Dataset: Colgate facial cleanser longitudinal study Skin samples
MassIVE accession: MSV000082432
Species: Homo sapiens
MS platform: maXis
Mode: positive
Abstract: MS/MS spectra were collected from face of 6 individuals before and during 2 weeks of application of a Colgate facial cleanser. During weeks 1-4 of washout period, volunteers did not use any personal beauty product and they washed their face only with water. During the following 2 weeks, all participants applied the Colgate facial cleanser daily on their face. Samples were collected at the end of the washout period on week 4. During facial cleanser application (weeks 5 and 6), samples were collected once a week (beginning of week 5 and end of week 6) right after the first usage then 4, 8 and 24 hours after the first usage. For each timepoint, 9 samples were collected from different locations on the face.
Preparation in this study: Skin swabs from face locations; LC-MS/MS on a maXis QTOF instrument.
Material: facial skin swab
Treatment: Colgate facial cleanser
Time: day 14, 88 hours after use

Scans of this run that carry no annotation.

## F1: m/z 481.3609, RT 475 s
[481.3594] 100.0
[479.3343] 42.0
[280.2650] 17.4
[189.0887] 13.7
[223.0730] 12.0
[239.1579] 11.1
[250.0836] 10.8
[307.2726] 10.5
[163.1099] 9.7
[181.0827] 9.7
[199.0497] 9.4
[406.2210] 9.1
[285.2403] 9.0
[313.2532] 8.8

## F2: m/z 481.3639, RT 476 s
[481.3610] 100.0
[479.3442] 32.9
[191.1009] 11.3
[175.1414] 11.0
[109.1025] 10.6
[83.0856] 10.4
[151.1466] 10.0
[479.2637] 9.7
[167.1625] 9.3
[282.1740] 8.9
[252.2223] 8.6
[337.1090] 8.3
[161.1347] 8.2
[239.1928] 7.5

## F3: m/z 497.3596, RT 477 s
[497.3632] 100.0
[419.3750] 56.6
[381.2821] 44.0
[481.4401] 17.0
[495.3650] 16.7
[480.4292] 13.4
[382.2803] 12.4
[263.2418] 11.5
[229.1438] 10.4
[494.3582] 9.7
[95.0831] 9.4
[439.3322] 9.0
[480.4549] 8.7
[256.2681] 8.6

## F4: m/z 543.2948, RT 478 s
[543.2932] 100.0
[271.2614] 6.3
[253.2554] 5.9
[541.3644] 4.6
[541.4022] 4.2
[182.0851] 4.2
[540.3942] 4.1
[95.0851] 4.0
[287.1930] 3.9
[319.1901] 3.8
[254.2660] 3.7
[281.2660] 3.7
[97.1018] 3.7
[265.1530] 3.6

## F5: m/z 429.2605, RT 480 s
[429.2609] 100.0
[324.3339] 25.1
[427.3056] 8.9
[332.3015] 6.6
[149.1332] 6.3
[219.1337] 6.3
[363.3136] 6.3
[192.1846] 6.2
[344.1035] 6.2
[287.2725] 5.7
[217.1954] 5.6
[415.2130] 5.6
[427.3876] 5.4
[312.3044] 4.8

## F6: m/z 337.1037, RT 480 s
[337.0997] 100.0
[297.2751] 13.9
[185.1640] 13.3
[335.3205] 12.5
[335.1869] 10.8
[141.1279] 10.2
[203.1774] 10.0
[319.2735] 9.6
[223.0908] 9.0
[263.2334] 8.5
[289.2486] 8.2
[140.9536] 7.4
[185.1429] 6.5
[213.1916] 6.0

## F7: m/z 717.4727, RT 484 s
[717.4747] 100.0
[659.4667] 8.6
[660.4659] 5.6
[451.2145] 3.7
[714.5389] 1.6
[715.4584] 1.5
[715.5159] 1.4
[284.7192] 1.1
[393.2148] 1.0
[407.1872] 0.9
[248.0974] 0.9
[401.1825] 0.9
[401.2282] 0.8
[315.2781] 0.8

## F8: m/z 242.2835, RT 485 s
[242.2820] 100.0
[239.1148] 2.4

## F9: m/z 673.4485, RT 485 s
[673.4502] 100.0
[407.1886] 7.7
[615.4420] 6.5
[616.4462] 2.9
[671.4830] 1.5
[408.1893] 1.3
[617.4491] 0.9
[345.1494] 0.7
[556.4190] 0.7
[670.4470] 0.7
[87.0405] 0.6
[261.1417] 0.6
[399.2736] 0.6
[311.1745] 0.6

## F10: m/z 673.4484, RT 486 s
[673.4482] 100.0
[615.4408] 8.5
[407.1924] 3.1
[616.4452] 3.0
[349.1826] 1.4
[135.1163] 1.3
[417.2231] 1.3
[145.0432] 1.2
[531.3495] 1.1
[671.4834] 1.1
[320.1659] 1.1
[295.1871] 1.0
[555.4424] 1.0
[353.2748] 0.9

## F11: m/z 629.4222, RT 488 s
[629.4212] 100.0
[571.4108] 7.5
[363.1451] 6.6
[572.4175] 6.6
[345.2773] 6.4
[161.0978] 6.3
[553.4578] 6.1
[512.4079] 6.0
[551.4573] 6.0
[363.1690] 5.7
[381.2720] 5.7
[509.1315] 5.1
[235.0946] 4.9
[253.1394] 4.7

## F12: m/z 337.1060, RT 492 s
[337.1066] 100.0
[335.2207] 14.4
[251.0810] 14.1
[303.1555] 13.9
[279.1609] 12.0
[209.0716] 11.7

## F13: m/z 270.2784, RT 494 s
[237.2171] 100.0
[218.1293] 40.8
[230.2186] 34.5
[223.2048] 22.3
[169.0951] 19.4
[125.0943] 16.0

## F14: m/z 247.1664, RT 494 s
[124.0885] 100.0
[247.1686] 64.4
[189.1154] 7.6
[206.1389] 6.3

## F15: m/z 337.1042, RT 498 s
[337.1078] 100.0
[298.3124] 69.4
[335.1858] 12.5
[169.0867] 11.3
[256.2645] 9.9
[82.0248] 9.8
[109.0939] 9.2
[231.0103] 8.3
[335.2303] 7.6
[335.1463] 7.5
[321.3138] 7.3
[85.0673] 6.9
[279.1242] 5.4
[193.0431] 4.9

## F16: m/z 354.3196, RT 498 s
[331.3053] 100.0
[354.3183] 97.2
[327.2933] 35.2
[309.2994] 33.4
[115.0794] 31.3
[101.0608] 28.6
[99.0600] 26.5
[149.1420] 26.1
[157.1252] 26.1
[96.0175] 22.6
[311.2905] 20.9
[181.1556] 20.2
[131.0920] 18.5
[122.0691] 18.1

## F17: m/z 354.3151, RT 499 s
[354.3138] 100.0
[331.3002] 79.2
[230.1400] 31.8
[213.1875] 26.1
[314.2936] 23.3
[333.3071] 20.8
[345.1011] 20.3
[350.3120] 17.4
[89.0459] 17.2
[117.0769] 17.2
[171.1365] 16.9
[275.2358] 16.7
[203.1775] 15.9
[313.2925] 14.6

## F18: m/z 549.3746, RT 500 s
[549.3740] 100.0
[547.3913] 12.9
[239.1241] 5.9
[311.2700] 4.2
[167.0647] 3.3
[295.1537] 3.3
[133.0861] 3.1
[263.2302] 3.0
[333.1898] 2.6
[111.1181] 2.5
[215.0131] 2.4
[298.3580] 2.4
[376.2474] 2.4
[239.0931] 2.2

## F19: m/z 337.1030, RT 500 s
[337.1064] 100.0
[243.2166] 8.1
[258.8598] 7.4
[165.0535] 6.5
[262.1460] 6.2
[335.2228] 5.8
[292.1085] 5.7
[335.3145] 5.7
[300.2663] 5.4
[221.1889] 4.7
[251.0876] 1.8

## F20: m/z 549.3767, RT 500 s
[549.3759] 100.0
[547.3928] 17.2
[239.1217] 13.1
[547.3547] 6.0
[167.0646] 5.2
[244.8871] 4.9
[349.2698] 4.9
[189.1091] 4.6
[311.2657] 4.6
[291.1463] 4.5
[109.1003] 4.4
[461.0041] 4.1
[158.1218] 4.0
[215.0895] 3.9

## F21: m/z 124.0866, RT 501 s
[124.0869] 100.0
[105.9545] 1.7

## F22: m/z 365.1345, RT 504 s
[365.1332] 100.0
[119.0906] 23.5
[143.1088] 21.6
[155.0695] 16.4
[305.2526] 15.7
[363.2607] 15.1
[348.2260] 14.2
[363.1695] 13.9
[327.8117] 12.7
[363.2318] 12.3
[353.0906] 12.0
[187.1425] 10.8

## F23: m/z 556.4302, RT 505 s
[556.4280] 100.0
[308.2209] 30.8
[266.2450] 30.1
[538.4844] 29.5
[249.2301] 16.7
[251.2544] 15.4
[540.4720] 13.0
[280.1502] 12.7
[258.2387] 12.1
[291.2115] 12.0
[323.2335] 10.8
[119.0885] 10.5
[334.2737] 10.4
[255.2287] 10.1

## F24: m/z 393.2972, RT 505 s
[393.2937] 100.0
[149.0218] 23.1
[150.0267] 6.2
[281.1655] 5.7
[167.0347] 4.8
[279.1663] 4.6
[113.1339] 4.5
[391.2837] 4.4
[107.9941] 3.3
[391.1453] 2.1
[391.2541] 1.9
[193.0792] 1.9
[283.2407] 1.7
[169.0353] 1.6

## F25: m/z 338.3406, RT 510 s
[338.3441] 100.0
[321.3156] 12.4
[177.1671] 7.7
[123.1211] 5.8
[282.2842] 5.5
[320.3234] 5.3
[95.0866] 5.2
[297.2893] 5.2
[97.1017] 5.1
[172.0861] 4.8
[189.0975] 4.6
[209.0826] 4.5
[191.1795] 4.4
[211.2059] 2.8

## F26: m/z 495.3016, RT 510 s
[495.2970] 100.0
[195.1063] 24.1
[493.2118] 22.7
[493.3727] 21.4
[391.1118] 19.8
[355.2573] 15.8
[80.9469] 15.0
[273.2169] 14.2
[175.1312] 13.9
[294.2279] 13.9
[462.4557] 13.9
[271.2317] 13.6
[237.2197] 13.4
[277.1412] 13.1

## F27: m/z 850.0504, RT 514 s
[808.0017] 100.0
[809.0042] 23.9
[850.0420] 18.6
[675.9885] 12.3
[543.9582] 9.1
[655.9876] 7.9
[245.9343] 7.4
[431.9624] 6.9
[533.3822] 6.6
[847.5422] 6.0
[563.9651] 5.9
[287.9945] 5.8
[583.9791] 5.6
[809.9950] 5.4

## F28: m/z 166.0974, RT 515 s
[166.0956] 100.0
[124.0849] 12.9

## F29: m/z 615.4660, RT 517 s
[287.2048] 100.0
[597.4608] 53.6
[273.1889] 41.5
[615.4712] 39.3
[361.2400] 24.4
[311.2552] 16.6
[347.2314] 14.9
[259.1953] 12.7
[259.2136] 12.6
[598.4647] 12.6
[613.4343] 12.5
[598.4467] 10.6
[312.2598] 10.5
[288.2098] 10.5

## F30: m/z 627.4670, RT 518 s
[609.4456] 100.0
[625.4468] 50.0
[299.1958] 49.0
[271.1771] 43.5
[610.4617] 37.8
[207.1759] 33.7
[627.4610] 33.4
[273.1878] 28.5
[280.2675] 28.5
[189.1607] 27.7
[529.2100] 24.9
[337.2682] 24.1
[373.2353] 22.5
[121.0953] 19.7

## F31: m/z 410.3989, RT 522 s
[410.4022] 100.0
[249.1505] 10.9
[223.1326] 10.2
[288.0932] 9.9
[235.0922] 9.3
[393.0473] 8.8
[123.0340] 7.8
[393.3820] 7.5
[375.3456] 7.1
[205.1868] 6.6
[395.3458] 5.5

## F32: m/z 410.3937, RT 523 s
[163.1466] 100.0
[294.1746] 100.0
[208.2109] 92.3
[191.1130] 89.2
[340.9710] 83.1
[393.3333] 78.5
[260.0393] 70.8
[332.3524] 70.8
[311.2451] 40.0
[155.0899] 29.2
[393.4082] 29.2
[407.3742] 21.5

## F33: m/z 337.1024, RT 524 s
[337.1054] 100.0
[321.3172] 18.1
[335.1899] 10.3
[109.0973] 9.7
[163.1421] 7.3
[191.9868] 6.2
[249.1022] 5.9
[139.1152] 5.6
[249.2323] 5.5
[277.1378] 5.4
[185.0377] 5.3
[212.1934] 5.1
[243.1215] 4.7
[133.0664] 4.4

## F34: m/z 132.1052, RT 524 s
[121.9654] 100.0
[113.9610] 10.4
[132.1023] 9.8
[105.9496] 7.5
[123.9646] 3.9

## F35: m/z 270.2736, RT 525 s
[270.2774] 100.0
[137.1022] 25.3
[148.0904] 20.2
[228.0719] 14.6
[165.1209] 13.5
[229.2177] 12.9
[211.1335] 12.6
[189.1626] 11.0
[149.1301] 10.7

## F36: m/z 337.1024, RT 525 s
[337.1026] 100.0
[321.3069] 17.0
[335.2291] 14.1
[263.1286] 11.0
[139.1108] 9.8
[222.0880] 9.3
[100.0732] 8.9
[109.0965] 8.3
[111.1181] 8.2
[227.1958] 8.0
[212.2088] 6.9
[128.1025] 6.6
[157.1180] 6.6
[295.2819] 6.4

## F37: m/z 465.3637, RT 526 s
[465.3638] 100.0
[111.0775] 12.8
[463.2400] 12.1
[325.1219] 9.4
[227.1926] 8.1
[310.1225] 8.1
[431.1903] 8.1
[463.1917] 8.1
[251.1122] 7.7
[119.0832] 7.3
[190.1640] 7.3
[463.3604] 7.2
[203.1796] 6.9
[405.3306] 6.9

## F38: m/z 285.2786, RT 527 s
[257.2495] 100.0
[258.2513] 49.6
[257.2247] 38.6
[97.1036] 35.1
[86.0938] 29.4
[229.1553] 27.2
[248.2352] 26.3
[89.0658] 24.6
[173.1544] 24.6
[269.1756] 23.7
[149.1368] 21.9
[283.2125] 21.0
[219.2107] 19.3
[195.1759] 17.5

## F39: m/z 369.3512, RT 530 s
[287.2752] 100.0
[259.1996] 92.2
[175.1543] 82.4
[353.2650] 82.4
[95.0899] 80.4
[355.0612] 75.5
[123.1193] 66.6
[179.1795] 62.8
[147.0664] 56.9
[215.0344] 56.9
[121.1047] 54.9
[213.1423] 54.9
[367.3650] 52.0
[145.1002] 48.0

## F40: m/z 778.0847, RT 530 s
[693.9943] 100.0
[736.0406] 54.4
[778.0906] 52.1
[117.0914] 28.2
[233.1750] 26.6
[175.1384] 18.0
[297.9309] 17.4
[449.9684] 17.4
[737.0247] 15.9
[115.0746] 15.5
[432.9333] 15.3
[579.9808] 15.3
[348.9614] 14.6
[337.9511] 14.4

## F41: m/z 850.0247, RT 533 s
[808.0115] 100.0
[809.0068] 17.0
[675.9932] 11.5
[808.9520] 10.9
[543.9825] 6.8
[299.9359] 5.9
[451.9082] 5.7
[543.9451] 5.6
[359.9495] 5.2
[245.9369] 5.0
[583.9263] 4.7
[807.8416] 4.5
[233.1806] 4.4
[655.9841] 4.3

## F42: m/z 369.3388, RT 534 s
[367.3291] 100.0
[147.1161] 67.7
[161.1274] 67.7
[193.2010] 65.4
[267.2929] 51.9
[201.1579] 51.1
[285.0719] 48.1
[111.1184] 46.6
[125.1341] 41.4
[349.2233] 38.3
[351.1917] 38.3
[200.9755] 36.8
[137.1342] 35.4
[310.0209] 33.8

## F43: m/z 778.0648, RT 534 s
[693.9845] 100.0
[117.0842] 25.9
[776.5522] 17.7
[735.9766] 15.7
[409.9265] 15.4
[261.1674] 13.6
[234.1894] 12.9
[469.9646] 12.7
[439.2443] 12.5
[521.9600] 12.5
[449.9500] 12.3
[367.9931] 12.2
[337.9493] 11.6
[248.9183] 11.5

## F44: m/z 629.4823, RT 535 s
[301.2182] 100.0
[611.4642] 71.1
[311.2526] 51.0
[612.4669] 26.1
[347.2067] 24.4
[629.4846] 18.9
[375.2368] 16.6
[302.2161] 13.0
[175.1093] 12.8
[273.1826] 12.5
[274.1701] 12.5
[595.4604] 11.6
[361.2136] 11.4
[243.1871] 11.2

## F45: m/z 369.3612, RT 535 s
[367.3430] 100.0
[161.1297] 39.4
[259.2293] 37.0
[123.1139] 32.5
[310.3048] 31.7
[95.0844] 30.9
[145.0997] 29.3
[241.1760] 28.5
[153.1236] 27.2
[97.1022] 26.8
[175.1439] 26.4
[285.0055] 24.8
[135.1111] 23.2
[250.2386] 22.4

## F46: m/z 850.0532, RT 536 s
[807.9969] 100.0
[850.0436] 52.9
[808.9973] 17.6
[675.9755] 13.6
[563.9648] 5.3
[810.0096] 4.2
[543.9587] 4.2
[471.9477] 3.8
[359.9314] 3.4
[583.9664] 3.2
[339.9410] 3.0
[175.1350] 2.8
[319.9408] 2.8
[411.9313] 2.7

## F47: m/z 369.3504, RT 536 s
[355.0750] 100.0
[149.1310] 67.8
[175.1578] 66.1
[367.3260] 54.6
[136.1194] 47.9
[165.0906] 47.9
[215.1822] 46.3
[255.2080] 46.3
[181.1212] 43.8
[217.2035] 43.8
[247.8318] 43.0
[205.1999] 42.2
[259.2377] 41.3
[287.2712] 41.3

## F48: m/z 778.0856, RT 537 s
[693.9969] 100.0
[778.0753] 39.4
[736.0340] 24.5
[694.9832] 20.1
[541.9718] 15.3
[101.0982] 14.3
[561.9698] 13.8
[297.9338] 13.4
[317.9356] 13.0
[677.4591] 11.4
[114.0857] 11.0
[291.2153] 9.6
[694.0567] 9.4
[679.4491] 8.4

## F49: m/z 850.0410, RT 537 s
[807.9985] 100.0
[850.0453] 50.4
[809.0085] 18.5
[675.9842] 9.5
[563.9655] 3.3
[543.9681] 3.2
[245.9377] 2.9
[299.9320] 2.9
[411.9360] 2.6
[810.0023] 2.3
[431.9438] 2.3
[676.9770] 2.0
[846.5912] 2.0

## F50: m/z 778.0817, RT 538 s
[694.0061] 100.0
[736.0496] 24.4
[429.9483] 14.0
[695.0245] 13.2
[175.1383] 12.6
[101.0948] 11.2
[561.9915] 10.8
[541.9695] 10.2
[400.2305] 9.5
[429.2975] 9.5
[245.9359] 9.0
[216.1321] 8.7
[146.1119] 8.4
[210.9247] 7.2

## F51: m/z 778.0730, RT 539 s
[693.9886] 100.0
[736.0325] 16.1
[233.1734] 10.9
[227.1999] 9.9
[297.9283] 9.7
[87.0425] 9.0
[479.9954] 8.8
[203.1241] 8.3
[429.9487] 8.1
[694.9908] 6.8
[664.4380] 6.6
[207.1078] 6.5
[368.9818] 6.4
[226.9125] 6.3

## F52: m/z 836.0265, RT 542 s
[836.0344] 100.0
[173.1528] 66.9
[808.0012] 34.7
[115.1114] 32.1
[349.2607] 27.1
[157.1208] 26.3
[359.2664] 22.1
[675.9688] 20.9
[173.1193] 15.9
[256.1670] 15.5
[452.9258] 15.5
[227.1963] 15.3
[426.3033] 14.1
[101.0986] 12.4

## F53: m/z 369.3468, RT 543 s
[369.3517] 100.0
[120.0898] 24.0
[167.0754] 21.9
[367.3300] 20.7
[159.1133] 18.9
[123.0784] 17.7
[163.1457] 17.7
[109.1003] 16.3
[93.0687] 15.7
[311.2858] 15.7
[243.2110] 15.4
[145.1019] 14.5
[135.1133] 13.9
[367.3782] 13.6

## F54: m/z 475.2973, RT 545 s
[475.3027] 100.0
[251.0508] 60.0
[419.2386] 49.8
[363.1682] 37.7
[420.2289] 27.5
[307.1148] 26.1
[252.0578] 20.7
[364.1755] 20.1
[473.3193] 19.6
[473.3529] 18.3
[233.0516] 15.4
[252.0330] 15.0
[130.0828] 14.5
[167.0314] 12.3

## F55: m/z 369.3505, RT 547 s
[367.3317] 100.0
[109.0973] 44.6
[124.0922] 42.9
[189.1583] 42.4
[129.0501] 40.7
[311.1406] 40.2
[259.2528] 37.0
[302.2894] 36.4
[247.2419] 32.6
[161.1353] 31.0
[223.0592] 28.3
[213.1671] 27.7
[268.2663] 27.7
[211.1549] 26.1

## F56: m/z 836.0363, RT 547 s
[175.1316] 100.0
[173.1525] 52.8
[117.0887] 43.3
[115.1125] 38.5
[807.9926] 33.3
[233.1655] 20.9
[176.1392] 20.0
[273.7015] 18.9
[291.2246] 18.3
[833.6303] 17.0
[503.3174] 16.7
[115.0711] 16.5
[231.1967] 15.4
[81.0277] 15.0

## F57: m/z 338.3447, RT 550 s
[338.3421] 100.0
[143.0650] 26.0
[183.0996] 22.9
[213.1640] 22.9
[294.0529] 17.8
[209.0681] 16.2
[263.2475] 15.9
[181.1220] 15.2
[241.1842] 15.2
[239.2017] 14.9
[111.1213] 14.6
[321.2723] 14.3
[179.0653] 12.7
[94.0713] 11.7

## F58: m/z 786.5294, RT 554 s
[124.0873] 100.0
[663.4542] 46.2
[664.4573] 27.2
[495.2645] 15.5
[551.3307] 14.5
[786.5255] 12.3
[439.2141] 9.9
[608.3889] 9.6
[607.3838] 8.1
[125.0880] 7.8
[665.4548] 7.8
[383.1389] 7.8
[123.0898] 5.8
[327.0766] 5.4

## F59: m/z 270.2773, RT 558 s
[240.2210] 100.0
[217.1175] 76.2
[246.0220] 70.3
[197.1159] 65.5
[102.0503] 64.3
[233.1520] 61.9
[253.1099] 61.9
[193.1814] 44.1
[186.1817] 21.4
[174.1323] 15.5
[189.7946] 14.3

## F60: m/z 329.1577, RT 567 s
[329.1547] 100.0
[203.1037] 30.2
[98.9809] 22.1
[312.2025] 21.0
[283.1491] 19.5
[245.2242] 17.9
[213.0935] 17.6
[123.0433] 16.0
[310.0452] 10.3
[211.1602] 9.5
[99.0434] 9.2
[123.0814] 4.2
